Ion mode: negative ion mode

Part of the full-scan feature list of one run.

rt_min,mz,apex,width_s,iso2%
18.52,293.920,7.9e5,28,-
18.52,719.267,7.9e5,23,-
18.52,860.054,7.8e5,20,-
18.52,792.247,7.6e5,19,-
18.52,359.892,7.2e5,25,-
18.52,873.385,5.5e5,20,-
18.52,686.782,5.0e5,21,-
18.55,122.968,3.7e7,39,1
18.55,930.695,5.6e6,25,-
18.55,771.749,3.4e6,23,-
18.55,732.096,9.5e5,23,-
18.55,789.409,9.4e5,25,-
18.55,864.725,9.4e5,26,-
18.55,480.854,9.0e5,26,-
18.55,739.263,7.7e5,22,-
18.55,845.232,5.2e5,17,-
18.57,188.940,4.7e7,36,-
18.57,665.781,4.9e6,22,-
18.57,895.374,5.8e5,15,-
18.59,347.887,2.2e7,26,-
18.59,632.796,4.1e6,23,-
18.59,652.792,1.9e6,26,-
18.59,348.388,1.9e6,26,-
18.59,877.715,1.4e6,25,-
18.59,754.089,1.3e6,17,-
18.59,802.742,1.2e6,20,-
18.59,482.872,1.0e6,25,-
18.59,140.978,9.4e5,41,-
18.59,666.283,8.3e5,23,-
18.59,983.679,7.8e5,19,-
18.59,277.925,6.8e5,28,-
18.59,253.927,6.7e5,28,-
18.59,442.866,6.3e5,28,-
18.59,269.959,6.2e5,29,-
18.59,547.828,5.6e5,26,-
18.59,614.804,5.3e5,25,-
18.61,376.908,1.8e6,25,-
18.61,560.318,5.6e5,22,-
18.61,399.885,5.4e5,25,-
18.62,367.883,2.0e7,25,-
18.62,718.765,7.7e6,25,-
18.62,685.780,4.7e6,21,-
18.62,559.816,4.2e6,22,-
18.62,579.812,2.5e6,22,-
18.62,295.907,1.9e6,29,-
18.62,202.953,1.3e6,32,-
18.62,296.908,9.8e5,28,-
18.62,683.445,9.5e5,18,-
18.62,163.964,9.0e5,36,-
18.62,767.420,8.9e5,20,-
18.62,613.302,8.6e5,20,-
18.62,633.298,7.5e5,17,-
18.62,171.961,6.5e5,33,-
18.62,825.232,6.3e5,19,-
18.62,931.698,6.2e5,23,-
18.62,295.406,5.9e5,20,-
18.62,228.944,5.0e5,30,-
18.64,204.971,2.5e6,35,-
18.64,844.729,2.1e6,25,-
18.64,908.713,1.3e6,22,-
18.64,402.873,1.2e6,28,-
18.64,164.965,9.2e5,32,-
18.64,686.282,8.8e5,19,-
18.64,838.064,6.9e5,23,-
18.64,228.920,5.7e5,31,-
18.64,228.923,5.4e5,6,-
18.64,826.735,5.1e5,25,-
18.64,508.836,5.1e5,26,-
18.67,189.943,1.1e6,35,-
18.67,696.775,5.9e5,15,-
18.69,272.922,1.3e6,23,-
18.86,100.986,1.1e7,13,-
19.03,116.960,6.1e5,6,-
19.05,456.835,5.6e5,12,-
19.06,116.929,2.6e6,23,-
19.06,350.871,1.2e6,12,5
19.06,194.906,6.6e5,15,-
19.08,310.878,1.7e6,12,8
19.08,416.843,1.0e6,12,-
19.08,138.942,1.9e6,8,-
19.08,139.976,5.2e5,6,-
19.11,204.914,4.0e6,17,8
19.11,244.906,2.7e6,14,8
19.11,178.934,1.2e6,17,-
19.11,160.950,6.6e5,6,-
19.16,366.845,5.4e5,11,12
19.19,326.852,9.1e5,12,12
19.21,138.942,2.6e6,19,-
19.21,182.932,1.7e6,22,7
19.21,260.880,1.6e6,14,-
19.26,220.888,4.0e6,20,14
19.26,342.826,8.1e5,15,19
19.28,276.854,1.2e6,22,-
19.32,72.970,1.9e6,14,-
19.36,358.800,6.2e5,24,26
19.37,116.960,6.3e6,33,8
19.37,160.950,2.3e6,23,-
19.37,95.986,1.8e6,31,-
19.37,154.916,1.0e6,25,-
19.37,292.828,6.1e5,19,-
19.39,72.970,1.9e6,6,-
19.39,139.976,1.8e6,25,-
19.39,198.906,1.4e6,25,-
19.41,238.860,6.5e5,20,8
19.42,236.862,3.0e6,21,-
19.47,72.970,1.7e6,17,-
19.50,116.929,8.0e5,12,-
19.57,122.968,6.8e5,6,-
19.70,100.986,5.1e5,6,-
